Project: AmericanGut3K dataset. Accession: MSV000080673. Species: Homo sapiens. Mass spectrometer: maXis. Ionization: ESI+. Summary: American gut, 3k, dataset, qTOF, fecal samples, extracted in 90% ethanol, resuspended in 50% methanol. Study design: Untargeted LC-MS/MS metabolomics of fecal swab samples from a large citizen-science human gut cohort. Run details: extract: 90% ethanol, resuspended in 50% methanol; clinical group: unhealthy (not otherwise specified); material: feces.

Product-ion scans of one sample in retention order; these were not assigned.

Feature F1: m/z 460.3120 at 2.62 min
#mass/charge	Rel. Int.
460.310	100.0
415.254	53.4
133.086	15.8
103.041	10.4
89.061	8.0
177.112	7.8
134.087	7.2
195.061	5.2
417.252	5.1
425.205	5.1
443.223	4.0
256.953	3.6
416.261	3.5
227.107	3.4

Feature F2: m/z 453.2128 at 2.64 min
#mass/charge	Rel. Int.
451.216	100.0
393.210	11.1
453.214	10.3

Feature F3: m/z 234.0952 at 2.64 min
#mass/charge	Rel. Int.
234.095	100.0
161.065	27.7
183.080	10.2
205.093	9.5
207.057	7.3
139.055	7.2
152.061	5.8
146.039	4.9
168.056	4.1
177.060	4.0
177.042	2.8
159.056	2.8
163.028	2.7
171.038	2.5

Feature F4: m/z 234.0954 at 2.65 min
#mass/charge	Rel. Int.
234.097	100.0
161.067	21.9
183.077	15.1
207.060	11.7
174.072	11.4
205.094	9.6
221.064	4.7
146.041	4.6
212.013	4.5
163.065	4.0
190.069	3.6
152.060	3.5
159.048	3.5
147.038	3.3

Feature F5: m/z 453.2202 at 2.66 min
#mass/charge	Rel. Int.
451.215	100.0
393.211	12.8
453.217	6.4

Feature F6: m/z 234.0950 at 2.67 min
#mass/charge	Rel. Int.
234.095	100.0
183.081	18.9
161.067	14.6
207.055	12.9
205.095	12.4
131.077	9.4
86.094	9.2
203.051	8.8
145.020	7.3
174.073	6.9
189.056	6.9
133.016	6.0
84.961	5.8
221.073	5.6

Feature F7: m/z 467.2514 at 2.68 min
#mass/charge	Rel. Int.
465.195	100.0
467.247	98.6
407.193	5.8

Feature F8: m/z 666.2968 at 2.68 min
#mass/charge	Rel. Int.
569.315	100.0
571.315	24.3
570.316	20.4
663.291	16.4
89.062	16.2
463.083	11.4
460.287	11.2
569.262	10.7
649.862	10.7
318.000	10.1
391.004	8.3
647.251	8.3
645.144	7.9
199.097	7.5

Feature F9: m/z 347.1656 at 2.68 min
#mass/charge	Rel. Int.
347.169	100.0
345.160	18.3
251.312	9.7
291.856	9.1
299.152	8.3
171.114	7.8
291.108	7.8
324.082	7.4
163.006	7.2
165.010	7.2
281.086	7.2
338.164	7.0
155.003	6.8
330.166	6.8

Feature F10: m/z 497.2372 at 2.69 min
#mass/charge	Rel. Int.
497.237	100.0
495.241	74.0

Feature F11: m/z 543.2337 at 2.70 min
#mass/charge	Rel. Int.
497.226	100.0
498.226	16.7
251.078	15.9
277.101	10.7
321.122	9.4
499.233	8.7
233.074	8.0
189.046	6.8
365.153	6.7
303.115	6.4
453.197	6.3
541.296	5.5
459.279	5.2
163.024	4.7

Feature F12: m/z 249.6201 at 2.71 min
#mass/charge	Rel. Int.
227.105	100.0
207.055	37.1
205.094	30.5
233.069	28.9
161.066	24.6
189.044	21.7
183.079	21.2
145.018	19.9
163.029	18.1
181.040	13.6
225.064	12.6
152.061	7.1
208.060	6.1
139.052	5.3

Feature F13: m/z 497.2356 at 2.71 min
#mass/charge	Rel. Int.
497.236	100.0
495.243	88.1
437.232	3.9

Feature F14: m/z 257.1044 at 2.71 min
#mass/charge	Rel. Int.
257.106	100.0
160.046	66.3
147.039	55.1
138.034	52.5
89.060	32.2
249.054	31.2
235.095	27.4
202.999	25.2
182.062	24.8
179.002	24.2
220.095	23.6
204.074	22.6
148.045	22.0
161.063	20.1

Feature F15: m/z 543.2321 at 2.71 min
#mass/charge	Rel. Int.
497.228	100.0
498.235	21.3
277.098	13.5
251.080	12.8
233.067	9.4
207.056	7.0
189.045	5.4

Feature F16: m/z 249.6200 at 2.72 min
#mass/charge	Rel. Int.
227.106	100.0
207.055	63.0
205.092	36.6
161.066	34.8
233.071	32.9
183.078	29.4
163.030	27.1
189.044	19.8
145.018	19.3
139.053	18.3
174.073	16.4
181.039	15.7
196.087	9.8
228.111	5.5

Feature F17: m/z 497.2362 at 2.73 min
#mass/charge	Rel. Int.
495.242	100.0
497.239	20.0
437.236	9.6

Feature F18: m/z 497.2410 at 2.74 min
#mass/charge	Rel. Int.
495.241	100.0
437.236	11.6
497.241	9.5

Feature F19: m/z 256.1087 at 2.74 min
#mass/charge	Rel. Int.
256.109	100.0
227.107	11.8
205.091	11.4
183.077	11.2
161.067	7.9
147.040	5.8
196.086	5.5
212.081	4.5
146.043	4.4
160.045	4.2
233.066	4.0
89.063	3.8
181.062	3.5
207.058	3.5

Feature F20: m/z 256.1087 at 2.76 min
#mass/charge	Rel. Int.
256.111	100.0
161.064	32.7
205.091	27.2
251.081	25.4
227.101	21.4
155.048	13.5
218.100	13.5
205.016	13.2
189.048	12.7
160.043	12.2
183.081	11.5
225.091	11.0
233.074	10.2
182.060	9.7

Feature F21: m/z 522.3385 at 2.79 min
#mass/charge	Rel. Int.
503.307	100.0
520.334	85.6
133.087	47.7
89.061	45.6
177.113	23.3
504.310	23.0
221.139	7.2
505.313	5.5

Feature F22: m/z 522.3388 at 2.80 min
#mass/charge	Rel. Int.
503.307	100.0
520.333	88.2
133.087	46.8
89.061	42.0
177.113	24.0
504.310	21.9
221.139	6.9
505.312	5.6
265.166	4.7
522.340	4.7

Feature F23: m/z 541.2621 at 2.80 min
#mass/charge	Rel. Int.
541.262	100.0
539.269	66.6

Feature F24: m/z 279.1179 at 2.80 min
#mass/charge	Rel. Int.
279.115	100.0
147.038	36.9
160.047	20.2
204.077	19.1
182.056	18.5
138.033	17.4
205.017	13.5
226.088	12.6
249.041	12.1
247.044	8.4
221.032	8.3
218.999	7.0
223.025	6.8
146.043	6.7

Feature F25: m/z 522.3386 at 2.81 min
#mass/charge	Rel. Int.
503.306	100.0
520.333	89.3
133.087	48.0
89.061	43.6
504.310	23.3
177.113	22.7
221.140	7.8
505.312	5.5
522.339	4.9

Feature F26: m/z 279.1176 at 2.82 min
#mass/charge	Rel. Int.
182.057	100.0
279.116	99.5
147.037	68.8
179.004	68.3
203.075	68.3
205.090	65.6
174.073	50.4
160.046	44.5
218.101	39.0
183.079	38.1
161.064	34.4
138.033	31.6
163.065	31.6
204.069	29.8

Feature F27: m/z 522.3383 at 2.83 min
#mass/charge	Rel. Int.
503.307	100.0
520.333	90.1
133.087	46.8
89.061	38.2
504.310	22.8
177.113	21.3
221.140	7.7
505.312	5.6
522.340	5.3

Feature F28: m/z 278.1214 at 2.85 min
#mass/charge	Rel. Int.
278.118	100.0
227.106	29.5
181.066	24.7
183.082	21.4
161.068	21.1
174.073	19.3
155.048	14.8
162.080	14.2
233.071	13.3
232.925	12.3
221.081	12.0
205.016	11.4
149.110	11.1
274.102	11.1

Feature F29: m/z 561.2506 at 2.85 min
#mass/charge	Rel. Int.
561.249	100.0
547.345	8.7
133.090	5.0
503.311	4.4
517.304	3.5
393.956	3.4
89.062	2.9
309.196	2.9
468.914	2.9
559.218	2.9
559.294	2.9
235.115	2.8
316.163	2.8
142.978	2.6

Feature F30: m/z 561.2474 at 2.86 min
#mass/charge	Rel. Int.
547.333	100.0
133.087	70.3
89.061	46.8
177.113	23.2
561.248	10.4
548.338	10.0
134.090	4.2
131.071	4.1
